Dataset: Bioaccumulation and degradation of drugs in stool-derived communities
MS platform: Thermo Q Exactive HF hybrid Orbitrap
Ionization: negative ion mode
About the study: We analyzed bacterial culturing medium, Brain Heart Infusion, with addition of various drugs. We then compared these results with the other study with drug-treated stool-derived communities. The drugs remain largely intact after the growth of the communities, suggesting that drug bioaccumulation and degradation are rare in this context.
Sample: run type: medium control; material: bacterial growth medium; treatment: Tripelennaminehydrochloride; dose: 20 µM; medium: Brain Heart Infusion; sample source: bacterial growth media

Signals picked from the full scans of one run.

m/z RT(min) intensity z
345.046 0.52 2.9e5 -
387.214 0.52 2.7e5 -
248.129 0.52 2.4e5 -
231.160 0.52 2.3e5 -
314.123 0.52 2.1e5 -
267.135 0.52 1.8e5 -
179.071 0.52 1.6e5 -
210.113 0.52 1.4e5 -
187.097 0.53 1.4e6 -
128.948 0.53 1.0e6 -
255.171 0.53 6.0e5 -
391.034 0.53 5.3e5 -
259.192 0.53 4.4e5 -
370.068 0.53 3.6e5 -
119.975 0.53 3.0e5 -
232.101 0.53 2.7e5 -
269.187 0.53 2.5e5 -
289.156 0.53 2.5e5 -
250.120 0.53 2.3e5 -
256.119 0.53 2.3e5 -
181.061 0.53 2.1e5 -
396.214 0.53 2.0e5 -
213.994 0.53 2.0e5 -
388.224 0.53 1.9e5 -
114.092 0.53 1.9e5 -
79.956 0.53 1.6e5 -
272.114 0.53 1.5e5 -
127.039 0.54 1.5e6 1
225.124 0.54 8.7e5 -
354.240 0.54 8.4e5 1
139.003 0.54 6.9e5 -
152.035 0.54 5.3e5 -
230.082 0.54 5.0e5 -
110.024 0.54 4.4e5 -
93.034 0.54 4.0e5 -
177.040 0.54 4.0e5 -
230.996 0.54 3.7e5 -
143.034 0.54 3.1e5 -
253.002 0.54 2.9e5 -
241.119 0.54 2.5e5 -
271.999 0.54 2.1e5 -
464.163 0.54 1.8e5 -
196.097 0.54 1.5e5 -
224.093 0.54 5.7e5 -
283.130 0.54 4.6e5 -
214.072 0.54 4.5e5 -
512.148 0.54 3.5e5 -
340.224 0.54 3.2e5 -
253.119 0.54 3.1e5 -
235.926 0.54 2.8e5 -
254.103 0.54 2.6e5 -
292.119 0.54 2.4e5 -
182.045 0.54 2.2e5 -
203.128 0.54 2.2e5 -
157.067 0.54 1.9e5 -
194.045 0.54 1.9e5 -
302.140 0.54 1.8e5 -
242.103 0.54 1.8e5 -
123.056 0.54 1.8e5 -
369.107 0.54 1.6e5 -
514.145 0.54 1.6e5 -
355.092 0.54 1.5e5 -
321.018 0.54 1.5e5 -
99.044 0.54 1.4e5 -
232.065 0.54 1.4e5 -
271.130 0.55 1.1e6 1
188.897 0.55 4.8e5 -
355.128 0.55 4.4e5 -
329.234 0.55 3.7e5 -
299.919 0.55 3.6e5 -
273.088 0.55 3.3e5 -
241.156 0.55 3.2e5 -
297.145 0.55 3.0e5 -
269.114 0.55 2.9e5 -
190.894 0.55 2.8e5 -
358.166 0.55 2.8e5 -
143.071 0.55 2.7e5 -
164.986 0.55 2.6e5 -
466.160 0.55 2.2e5 -
299.198 0.55 2.1e5 -
202.929 0.55 1.9e5 -
223.109 0.55 1.8e5 -
278.103 0.55 1.7e5 -
139.006 0.55 1.6e5 -
271.109 0.55 1.6e5 -
319.039 0.55 1.5e5 -
222.077 0.55 1.5e5 -
184.097 0.55 1.3e5 -
271.166 0.56 1.1e6 1
126.019 0.56 9.4e5 -
228.124 0.56 7.9e5 1
173.081 0.56 6.9e5 -
330.135 0.56 6.5e5 -
250.108 0.56 6.3e5 -
124.040 0.56 4.5e5 -
205.073 0.56 3.9e5 -
131.045 0.56 3.4e5 -
309.146 0.56 3.3e5 -
71.013 0.56 3.0e5 -
322.177 0.56 2.1e5 -
329.172 0.56 2.0e5 -
341.111 0.56 1.8e5 -
396.250 0.56 1.8e5 -
278.140 0.56 1.8e5 -
94.029 0.56 1.6e5 -
274.109 0.56 1.5e5 -
266.016 0.56 1.5e5 -
369.036 0.56 1.5e5 -
95.024 0.56 8.4e5 -
285.182 0.56 7.7e5 1
182.009 0.56 6.5e5 -
242.013 0.56 5.8e5 -
252.948 0.56 2.0e5 -
385.160 0.56 1.9e5 -
407.072 0.56 1.7e5 -
437.291 0.56 1.6e5 -
352.188 0.56 1.6e5 -
167.034 0.57 8.6e5 -
153.030 0.57 7.1e5 -
275.140 0.57 4.4e5 -
138.019 0.57 2.6e5 -
208.061 0.57 2.1e5 -
249.008 0.57 1.8e5 -
309.125 0.57 1.6e5 -
258.098 0.57 1.5e5 -
109.040 0.57 1.4e5 -
216.980 0.58 4.9e5 -
185.042 0.58 3.6e5 -
257.984 0.58 2.4e5 -
321.148 0.58 2.0e5 -
315.099 0.58 1.5e5 -
131.045 0.58 1.4e5 -
128.071 0.58 2.9e5 -
274.093 0.58 2.5e5 -
168.066 0.58 2.0e5 -
199.978 0.58 1.8e5 -
159.066 0.59 5.4e5 -
174.059 0.59 4.4e5 -
279.109 0.59 3.8e5 -
317.172 0.59 3.8e5 -
333.028 0.59 2.3e5 -
199.072 0.59 2.3e5 -
147.044 0.59 2.3e5 -
143.051 0.59 2.2e5 -
249.153 0.59 2.2e5 -
224.056 0.59 2.1e5 -
184.043 0.59 1.7e5 -
326.209 0.59 1.6e5 -
227.092 0.59 1.5e5 -
142.032 0.60 1.1e6 -
260.970 0.60 9.7e5 -
229.033 0.60 9.6e5 -
257.114 0.60 7.7e5 1
220.098 0.60 7.2e5 1
323.098 0.60 6.4e5 -
202.072 0.60 3.4e5 -
244.029 0.60 3.4e5 -
207.051 0.60 3.2e5 -
301.974 0.60 2.6e5 -
334.151 0.60 2.0e5 -
377.017 0.60 2.0e5 -
245.007 0.60 1.5e5 -
250.942 0.60 1.5e5 -
197.022 0.60 1.4e5 -
186.023 0.61 1.2e6 1
295.085 0.61 4.5e5 -
303.156 0.61 4.5e5 -
108.045 0.61 2.5e5 -
451.293 0.61 2.5e5 -
245.096 0.61 2.5e5 -
421.162 0.61 2.3e5 -
227.104 0.61 1.9e5 -
297.082 0.61 1.4e5 -
175.097 0.61 1.4e5 -
295.130 0.61 1.3e5 -
257.151 0.61 1.4e6 1
228.033 0.61 6.1e5 -
202.964 0.61 5.3e5 -
206.997 0.61 4.0e5 -
198.077 0.61 3.6e5 -
171.027 0.61 3.1e5 -
212.038 0.61 2.9e5 -
283.166 0.61 2.6e5 -
339.156 0.61 2.5e5 -
123.019 0.61 2.2e5 -
241.029 0.61 2.2e5 -
185.962 0.61 2.0e5 -
216.124 0.61 2.0e5 -
264.019 0.61 2.0e5 -
319.166 0.61 1.7e5 -
535.256 0.61 1.5e5 -
345.203 0.61 1.4e5 -
209.082 0.61 1.3e5 -
205.035 0.61 1.3e5 -
125.024 0.62 4.8e5 -
286.091 0.62 2.8e5 -
204.070 0.62 2.7e5 -
180.030 0.62 2.1e5 -
371.144 0.62 1.7e5 -
208.856 0.62 1.7e5 -
286.141 0.62 1.5e5 -
180.981 0.63 4.6e5 -
288.109 0.63 2.4e5 -
240.086 0.63 2.0e5 -
236.831 0.63 1.4e5 -
189.858 0.63 1.2e6 -
139.051 0.63 8.9e5 -
144.045 0.63 6.8e5 -
178.965 0.63 3.2e5 -
257.076 0.63 2.3e5 -
293.097 0.63 2.0e5 -
445.194 0.63 1.7e5 -
318.028 0.63 1.7e5 -
366.134 0.63 1.6e5 -
111.957 0.63 1.6e5 -
334.162 0.64 5.3e5 -
235.093 0.64 3.3e5 -
78.985 0.64 3.1e5 -
263.850 0.64 3.0e5 -
191.855 0.64 2.2e5 -
404.104 0.64 1.7e5 -
320.146 0.65 1.3e6 -
349.137 0.65 2.5e5 -
352.009 0.65 2.4e5 -
394.141 0.65 1.6e5 -
255.822 0.65 1.4e5 -
257.819 0.65 1.4e5 -
411.131 0.66 3.3e5 -
141.867 0.66 2.1e5 -
167.931 0.66 2.0e5 -
334.126 0.66 2.0e5 -
139.039 0.66 1.6e5 -
145.050 0.66 8.8e5 -
290.869 0.66 5.7e5 -
212.884 0.66 5.2e5 -
366.152 0.66 3.8e5 -
245.895 0.66 2.7e5 -
131.034 0.67 1.2e6 -
248.922 0.67 1.1e6 -
168.886 0.67 8.0e5 -
224.909 0.67 5.5e5 -
207.918 0.67 5.3e5 -
186.897 0.67 2.8e5 -
170.884 0.67 2.7e5 -
122.893 0.67 2.6e5 -
364.173 0.67 1.6e5 -
128.959 0.67 1.4e5 -
239.904 0.68 1.0e6 -
195.935 0.68 5.7e5 -
264.088 0.68 5.1e5 -
232.028 0.68 3.4e5 -
213.916 0.68 2.3e5 -
368.146 0.68 1.8e5 -
141.055 0.68 1.8e5 -
163.928 0.68 1.7e5 -
231.943 0.68 1.7e5 -
60.474 0.68 1.3e5 -
60.475 0.68 1.3e5 -
412.135 0.68 1.3e5 -
114.055 0.68 1.0e6 -
102.985 0.68 5.4e5 -
306.131 0.68 4.1e5 -
195.953 0.68 2.7e5 -
351.918 0.68 1.4e5 -
124.040 0.69 1.2e6 -
349.116 0.69 3.2e5 -
121.076 0.69 2.2e5 -
149.912 0.69 1.6e5 -
230.103 0.70 1.4e6 1
195.906 0.70 1.4e6 -
239.067 0.70 1.1e6 1
375.189 0.70 7.2e5 -
320.110 0.70 4.2e5 -
337.993 0.70 4.1e5 -
153.019 0.70 3.1e5 -
272.093 0.70 2.9e5 -
103.919 0.70 2.9e5 -
162.939 0.70 2.9e5 -
388.136 0.70 2.5e5 -
240.902 0.70 2.3e5 -
292.896 0.70 2.0e5 -
278.068 0.70 1.9e5 -
184.007 0.70 1.8e5 -
140.071 0.70 1.6e5 -
590.247 0.70 1.3e5 -
149.027 0.70 9.8e5 -
265.104 0.70 9.4e5 -
221.078 0.70 4.2e5 -
269.078 0.70 3.4e5 -
290.009 0.70 2.2e5 -
362.157 0.70 1.9e5 -
253.047 0.70 1.7e5 -
352.118 0.70 1.6e5 -
385.993 0.70 1.5e5 -
197.093 0.70 1.4e5 -
316.102 0.70 1.4e5 -
190.050 0.71 6.1e5 -
168.041 0.71 4.4e5 -
255.062 0.71 2.3e5 -
243.060 0.71 1.9e5 -
111.008 0.71 1.7e5 -
100.076 0.71 1.4e5 -
364.136 0.71 1.3e5 -
272.076 0.71 1.3e5 -
227.140 0.72 2.3e5 -
126.055 0.72 2.3e5 -
172.007 0.72 2.3e5 -
299.088 0.72 2.0e5 -
417.199 0.72 1.8e5 -
343.126 0.72 1.7e5 -
306.094 0.72 1.5e5 -
256.065 0.72 1.4e5 -
376.192 0.72 1.4e5 -
187.042 0.73 1.4e6 -
188.949 0.73 1.1e6 -
128.017 0.73 7.9e5 -
175.061 0.73 7.0e5 -
209.066 0.73 5.7e5 -
157.011 0.73 5.3e5 -
186.045 0.73 3.9e5 -
320.074 0.73 3.3e5 -
102.055 0.73 1.8e5 -
144.959 0.73 1.8e5 -
63.992 0.73 1.7e5 -
360.141 0.73 1.6e5 -
362.993 0.73 1.5e5 -
218.013 0.73 9.3e5 -
292.115 0.73 4.5e5 -
405.199 0.73 2.8e5 -
280.130 0.73 2.0e5 -
385.188 0.73 1.4e5 -
318.130 0.73 1.3e5 -
305.216 0.73 1.3e5 -
216.056 0.74 5.3e5 -
184.097 0.74 4.1e5 -
268.060 0.74 3.2e5 -
246.078 0.74 2.6e5 -
112.040 0.74 2.2e5 -
179.001 0.74 2.1e5 -
254.013 0.74 1.7e5 -
119.034 0.75 1.4e6 -
527.252 0.75 5.4e5 1
71.013 0.75 5.1e5 -
152.035 0.75 2.8e5 -
342.172 0.75 2.6e5 -
289.121 0.75 1.3e5 -
94.994 0.75 1.2e6 -
180.066 0.75 1.1e6 1
246.067 0.75 9.1e5 -
250.072 0.75 9.0e5 1
125.035 0.75 5.8e5 -
175.097 0.75 5.3e5 -
290.034 0.75 4.3e5 -
155.011 0.75 4.2e5 -
208.061 0.75 3.4e5 -
147.026 0.75 3.3e5 -
190.017 0.75 3.2e5 -
286.120 0.75 3.2e5 -
170.045 0.75 2.7e5 -
223.020 0.75 2.6e5 -
332.125 0.75 2.5e5 -
249.098 0.75 2.2e5 -
91.054 0.75 2.1e5 -
267.069 0.75 2.1e5 -
291.200 0.75 2.0e5 -
242.093 0.75 1.8e5 -
162.838 0.75 1.7e5 -
231.068 0.75 1.7e5 -
214.108 0.75 1.6e5 -
317.006 0.75 1.5e5 -
313.032 0.75 1.4e5 -
237.124 0.75 1.3e5 -
253.119 0.75 1.3e5 -
245.093 0.76 5.3e5 -
303.125 0.76 4.2e5 -
243.099 0.76 3.9e5 -
127.000 0.76 3.4e5 -
159.007 0.76 2.8e5 -
188.997 0.76 1.6e5 -
297.145 0.76 1.5e5 -
233.028 0.76 1.4e5 -
134.864 0.76 1.4e5 -
236.999 0.76 1.3e5 -
250.108 0.77 8.6e5 1
411.103 0.77 3.7e5 -
277.184 0.77 2.4e5 -
386.198 0.77 2.3e5 -
289.141 0.77 2.2e5 -
145.031 0.77 1.7e5 -
317.078 0.77 1.6e5 -
260.093 0.77 1.4e5 -
87.044 0.77 8.6e5 -
183.072 0.77 5.2e5 -
216.930 0.77 4.3e5 -
303.083 0.77 2.5e5 -
103.003 0.77 1.4e5 -
253.002 0.78 1.5e6 1
138.055 0.78 4.0e5 -
317.125 0.78 2.7e5 -
173.056 0.78 2.5e5 -
